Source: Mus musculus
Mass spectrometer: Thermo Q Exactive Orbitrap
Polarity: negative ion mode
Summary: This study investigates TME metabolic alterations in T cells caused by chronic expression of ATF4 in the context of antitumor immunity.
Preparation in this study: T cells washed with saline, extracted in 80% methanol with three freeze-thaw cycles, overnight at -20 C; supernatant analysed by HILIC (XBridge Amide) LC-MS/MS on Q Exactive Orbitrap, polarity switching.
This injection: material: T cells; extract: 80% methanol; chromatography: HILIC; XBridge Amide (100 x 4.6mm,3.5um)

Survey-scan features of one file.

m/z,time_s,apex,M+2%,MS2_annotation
106.0410,93,1.4e6,-,
98.0246,93,1.0e6,-,
88.0406,93,8.9e5,-,
69.0094,93,8.1e5,-,
92.0255,93,7.9e5,-,
68.0142,93,6.4e5,-,
65.0144,95,2.5e6,-,
130.0873,97,1.1e8,-,C6H12NO2-
129.0558,97,1.5e7,-,
131.0713,97,1.4e7,-,C6H11O3-
164.0717,97,8.9e6,-,C9H10NO2-
148.0437,97,2.2e6,-,
134.0472,97,1.1e6,-,C5H4N5-
155.0017,97,8.7e5,-,
119.0349,99,1.1e7,-,
121.0295,99,3.4e6,-,
122.0247,99,2.4e6,-,C6H4NO2-
111.0200,99,2.2e6,8,
88.0406,99,1.6e6,-,
117.0750,99,1.4e6,-,
114.0560,99,1.0e6,-,C5H8NO2-
124.0404,99,7.8e5,-,
144.0454,99,7.2e5,-,
87.0090,100,1.4e6,14,
75.0089,100,1.3e6,-,
125.0357,100,1.0e6,-,
74.0248,100,9.0e5,-,
136.0403,100,6.4e5,-,
130.0821,102,7.6e5,-,
312.8227,102,7.4e5,-,
103.0148,105,3.2e6,-,
85.0047,109,1.5e6,-,
156.0666,110,8.3e5,-,
130.0825,110,6.1e5,-,
85.0047,115,2.6e6,-,
116.0717,117,2.5e7,-,
89.0246,119,5.2e7,-,
87.0090,120,1.1e6,-,
102.0195,134,6.2e5,-,C3H4NO3-
75.0089,136,9.1e5,-,
259.1086,146,7.6e5,-,
141.0169,147,4.7e6,-,
60.0170,147,2.5e6,-,
88.0406,147,1.4e6,-,
119.0349,154,1.2e7,-,
141.0169,154,4.9e6,-,
89.0246,156,4.7e7,-,
60.0170,156,2.5e6,-,
433.1407,156,1.6e6,-,
148.0437,157,1.5e6,-,
121.0295,157,1.5e6,-,
130.0825,157,6.1e5,-,
89.0247,159,4.4e7,-,
473.2825,161,1.3e7,5,
339.2001,166,2.5e6,5,
265.1477,166,1.5e6,-,
311.1686,167,6.9e6,4,
325.1844,167,5.6e6,4,
301.1292,167,7.5e5,-,
119.0349,169,1.1e7,-,
297.1530,169,3.1e6,4,
249.1495,169,2.2e6,7,
61.0179,169,1.1e6,-,
281.0593,169,1.1e6,-,
250.1447,172,1.2e6,-,
116.0717,174,2.2e7,-,
695.3158,174,4.4e6,8,
61.0181,174,9.2e5,-,
239.0595,176,1.8e6,-,
183.0047,176,9.9e5,-,
165.0408,179,1.9e6,-,
388.1556,181,2.6e6,-,
390.2400,181,1.1e6,-,
313.0785,181,1.1e6,13,
233.1546,181,7.0e5,-,
508.2813,181,6.2e5,-,
60.0170,182,2.8e6,-,
325.3113,182,6.6e5,-,
297.2800,182,6.5e5,-,
434.2663,184,5.9e7,3,
374.2452,184,1.6e7,3,
211.1340,184,2.7e6,-,
417.2510,184,2.2e6,-,
410.2219,184,2.1e6,32,
809.5229,184,1.2e6,-,
464.2764,184,1.2e6,-,
420.2505,184,1.1e6,-,
283.2643,186,2.6e7,2,
281.2486,186,4.2e6,-,
269.2485,186,2.3e6,-,
239.0597,186,2.2e6,-,
239.1289,186,1.9e6,-,
148.0438,186,1.6e6,-,
747.5214,186,1.2e6,11,
343.2858,186,9.8e5,-,
658.5184,186,9.3e5,-,
255.2329,187,6.6e7,1,
315.2544,187,2.9e6,-,
232.0437,187,2.4e6,-,
630.4878,187,2.0e6,-,
195.0775,187,1.3e6,-,
511.4729,187,1.3e6,-,
269.1311,187,7.3e5,-,
134.8947,187,6.9e5,-,
353.2101,187,6.6e5,-,
241.2173,189,6.5e6,-,
253.2174,189,3.4e6,12,
473.2182,189,3.0e6,-,
163.0765,189,9.1e5,-,
333.2073,189,8.4e5,-,
89.0247,191,4.2e7,-,
112.9856,191,1.4e7,-,
445.1992,191,1.4e6,-,
421.1424,191,1.1e6,32,
118.9041,191,9.7e5,-,
116.9071,191,8.9e5,-,
488.2379,191,8.0e5,-,
421.1557,191,7.6e5,43,
162.8939,191,7.6e5,-,
160.8969,191,7.3e5,-,
239.2016,191,7.2e5,-,
641.4077,191,6.8e5,-,
68.9957,191,6.3e5,-,
445.1869,192,1.9e7,4,
227.2017,192,1.3e7,-,
165.0557,192,6.5e6,-,
297.2435,192,3.9e6,-,
350.2087,192,2.1e6,-,
428.1718,192,1.4e6,-,
290.1873,192,1.1e6,-,
225.1860,192,1.1e6,-,
346.1775,192,8.3e5,-,
499.1720,192,6.7e5,-,
126.9051,194,2.9e6,-,
213.1861,194,2.3e6,-,
138.0197,196,3.0e6,-,
372.2295,196,9.5e5,-,
149.0608,196,8.1e5,-,
432.2507,196,7.3e5,-,
155.0714,196,5.8e5,-,
199.1704,197,5.1e6,-,
225.0619,197,6.5e5,-,
269.2121,199,3.2e6,-,
461.1817,199,3.1e6,-,
299.2591,199,2.3e6,-,
311.0918,199,1.0e6,-,
249.1495,199,8.3e5,-,
121.0295,201,4.5e6,-,
185.1547,201,1.4e6,-,
318.1460,201,9.9e5,-,
135.0451,201,9.2e5,-,
151.0401,201,8.3e5,-,
89.0247,202,4.2e7,-,
137.0244,206,1.8e7,-,
171.1391,206,4.3e6,-,
269.1393,206,2.4e6,-,
271.2277,206,2.1e6,-,
417.1558,206,1.1e6,-,
447.1345,207,1.4e7,-,
231.1349,207,3.3e6,-,
291.1560,207,1.8e6,-,
293.1757,207,1.1e6,-,
477.1766,211,2.0e6,5,
758.5844,211,1.0e6,17,
155.1078,211,7.3e5,-,
157.1234,212,7.2e6,-,
248.0799,212,2.7e6,-,
219.1026,212,9.1e5,-,
233.1042,212,7.2e5,-,
497.1672,212,6.2e5,-,
215.1288,216,6.5e5,-,
213.1496,217,1.9e6,-,
65.0144,217,1.4e6,-,
263.1287,219,8.3e6,-,
193.0506,219,6.6e5,-,
130.0831,219,6.1e5,-,
143.1077,221,1.6e6,-,
816.5808,222,1.3e6,-,
844.6142,222,1.2e6,-,
746.5162,222,6.3e5,-,
748.5336,222,6.0e5,-,
253.1445,224,9.5e6,-,
818.5961,224,2.6e6,12,
722.5166,224,1.2e6,16,
209.1547,224,8.4e5,-,
163.0765,226,3.0e6,-,
790.5669,226,1.9e6,-,
764.5531,226,6.7e5,80,
126.9360,227,7.1e5,-,
249.1132,229,3.3e7,1,
129.0558,229,1.6e7,-,
165.0557,231,2.5e7,-,
135.0451,231,1.2e7,-,
357.1558,231,4.0e6,-,
205.0870,231,2.4e6,-,
297.1344,231,1.9e6,-,
171.1026,231,1.6e6,-,
265.1080,231,1.2e6,-,
185.1183,231,1.0e6,-,
173.1183,231,6.8e5,-,
235.0976,231,6.6e5,-,
187.1340,231,6.5e5,-,
149.0607,231,6.0e5,-,
116.0717,235,2.8e7,-,
121.0237,235,9.0e5,-,
131.0906,237,6.8e6,-,
75.0089,237,9.8e5,-,
89.0247,239,4.7e7,-,
130.0823,240,7.3e5,-,
89.0246,245,5.2e7,-,
60.0172,245,2.2e6,-,
121.0644,245,7.3e5,-,
120.9927,245,6.8e5,-,
141.0169,247,4.6e6,-,
148.0438,247,1.7e6,-,
121.0340,247,1.7e6,-,
219.0063,247,1.4e6,8,
203.0325,247,1.2e6,-,
121.0294,249,2.4e8,-,
61.9882,249,2.4e6,-,
145.0982,249,2.3e6,-,C6H13N2O2-
119.0350,250,1.0e7,-,
77.0398,250,2.7e6,-,
121.0249,252,1.9e6,-,
89.0246,254,5.2e7,-,
121.0258,254,2.0e6,-,
157.0869,254,5.9e5,-,
121.0648,255,8.2e5,-,
89.0246,260,5.0e7,-,
77.0398,260,2.3e6,-,
60.0171,260,2.3e6,-,
121.0331,260,1.4e6,-,
130.0913,260,6.3e5,-,
89.0247,265,5.0e7,-,
281.0219,269,5.9e5,8,
121.0352,270,1.1e6,-,
265.0480,270,7.3e5,-,
130.0827,270,6.6e5,-,
115.0037,275,7.0e5,-,
129.0194,277,8.0e5,-,
119.0350,285,1.1e7,-,
121.0258,287,1.0e6,-,
130.0827,301,6.0e5,-,
141.0169,302,4.7e6,-,
111.0200,307,1.5e6,-,
61.0181,309,1.0e6,-,
60.0171,314,2.4e6,-,
89.0246,316,4.1e7,-,
788.5497,317,7.8e5,14,
89.0246,327,4.0e7,-,
65.0144,327,1.4e6,-,
87.0090,329,3.2e6,-,
89.0246,334,4.2e7,-,
60.0170,336,2.4e6,-,
61.0180,337,9.6e5,-,
111.0200,339,1.4e6,-,
130.0913,339,5.9e5,-,
74.0248,341,8.2e5,-,
130.0593,341,6.5e5,-,
61.0179,342,1.0e6,-,
88.0406,344,1.4e6,-,
116.0717,346,2.4e7,-,C5H10NO2-
130.0823,346,6.0e5,-,
60.0170,349,2.5e6,-,
61.0180,349,9.7e5,-,
75.0089,349,9.6e5,-,
117.0557,352,2.8e6,-,
65.0144,356,1.1e6,-,
89.0246,357,4.6e7,-,
141.0169,359,6.9e6,1,
130.0825,359,6.2e5,-,
178.0510,359,5.9e5,-,
87.0090,361,2.4e6,-,
60.0170,363,2.4e6,-,
148.0615,364,7.6e5,-,C5H10NO4-
151.0612,366,8.0e5,-,
74.0248,366,7.2e5,-,
137.0356,366,6.6e5,-,
119.0349,368,1.2e7,-,
61.0179,368,1.1e6,-,
134.8946,368,1.1e6,-,
75.0089,368,9.3e5,-,
197.8079,368,8.8e5,-,
130.0826,368,7.0e5,-,
195.8107,368,6.5e5,-,
108.9019,374,1.4e6,-,
96.9696,374,6.6e5,-,
89.0246,379,5.0e7,-,
89.9697,390,9.2e5,-,
94.9905,391,3.0e6,-,
70.9461,395,3.3e6,-,
87.9729,395,2.0e6,-,
125.0011,396,2.5e6,-,
129.0388,396,1.3e6,-,
89.9697,400,1.4e6,-,
144.0666,403,1.1e6,-,C6H10NO3-
90.0278,405,1.3e6,-,
116.0354,405,1.1e6,-,
112.9993,405,6.1e5,-,
70.9461,410,5.5e6,-,
72.9432,410,3.7e6,-,
74.9403,410,6.4e5,-,
140.9759,411,3.8e6,-,
142.9729,411,3.7e6,-,
195.9761,411,2.9e6,-,
87.9729,411,2.8e6,-,
89.9698,411,1.9e6,-,
144.9700,411,1.1e6,-,
128.0383,411,9.0e5,-,
123.9493,411,7.4e5,-,
329.4828,411,7.3e5,-,
94.9905,413,4.4e6,38,
164.0121,413,3.5e6,31,
193.9791,413,2.2e6,-,
197.9732,413,1.4e6,-,
125.9464,413,6.7e5,-,
130.0510,413,6.2e5,-,
117.0193,417,4.1e6,-,
149.0277,417,4.1e6,4,
129.0388,417,3.1e6,-,
165.0557,417,2.5e6,-,
158.0822,418,4.6e6,-,
116.0353,418,1.5e6,-,
144.0666,418,1.4e6,-,C6H10NO3-
131.0350,418,1.3e6,-,
133.0505,418,1.1e6,-,C5H9O4-
60.0170,418,1.1e6,-,
105.0192,418,7.7e5,-,C3H5O4-
142.0509,420,1.7e6,-,
102.0196,420,1.5e6,-,
172.0979,420,1.4e6,-,
75.0089,420,1.4e6,-,
115.0400,420,1.3e6,5,C5H7O3-
110.8989,420,9.3e5,-,
130.0593,420,9.2e5,-,
92.9280,420,6.1e5,-,
116.0717,422,1.2e7,-,C5H10NO2-
122.0247,422,2.1e6,-,
139.9845,422,6.1e5,-,
125.0011,423,7.8e6,-,
89.0151,425,6.3e5,-,
89.0218,427,3.8e6,-,
89.0468,427,2.5e6,-,
293.0332,427,1.8e6,-,
221.0122,427,1.4e6,-,
217.0117,427,1.3e6,-,
89.0205,427,1.1e6,-,
89.0345,427,9.4e5,-,
197.8078,427,8.8e5,-,
195.8108,427,6.7e5,-,
89.0129,427,6.1e5,-,
89.0246,428,5.8e8,1,
125.0010,428,2.7e7,34,
187.0419,428,2.4e7,1,
179.0561,428,1.0e7,1,
186.0455,428,5.4e6,27,
162.9569,428,1.3e6,-,
146.9830,428,1.0e6,-,
201.0379,428,9.8e5,-,
155.0097,428,5.9e5,-,C5H3N2O4-
89.0246,430,6.2e8,1,
87.0090,432,1.5e6,-,
89.0027,432,1.1e6,-,
131.0349,432,1.1e6,-,
187.0014,432,8.5e5,-,
89.1125,432,8.3e5,-,
171.0274,432,8.3e5,-,
89.0313,432,5.9e5,-,
165.0193,433,9.5e6,-,
130.0510,433,2.6e6,-,
134.8946,433,1.7e6,-,
218.1033,437,4.3e6,-,pantothenic acid; C9H17NO5 [M-H]-
254.0799,437,2.0e6,28,
117.0193,440,2.2e6,-,
60.0172,440,1.6e6,-,
121.0295,442,9.8e6,-,
146.0458,443,7.6e5,-,
61.0179,443,6.6e5,-,
60.0171,445,1.5e6,-,
132.9463,448,9.4e5,-,
160.0614,448,8.6e5,9,
116.9724,453,7.6e5,-,
131.0349,457,7.8e5,-,
75.0089,462,2.3e6,-,
87.0090,462,1.4e6,-,
141.0169,463,7.1e6,-,
122.0247,465,2.4e6,-,C6H4NO2-
146.0458,467,5.8e6,-,
128.0353,468,1.1e8,1,
119.0349,468,1.2e7,-,
257.0777,468,2.2e6,-,C10H13N2O6-
60.0171,468,2.2e6,-,
171.0662,468,2.0e6,-,
164.0120,468,1.6e6,-,
164.9593,470,5.9e5,-,
187.0975,472,1.2e6,-,
287.0518,472,6.0e5,-,
131.0349,475,6.3e5,-,
88.0407,477,8.7e5,-,C3H6NO2-
135.0298,478,2.1e6,-,
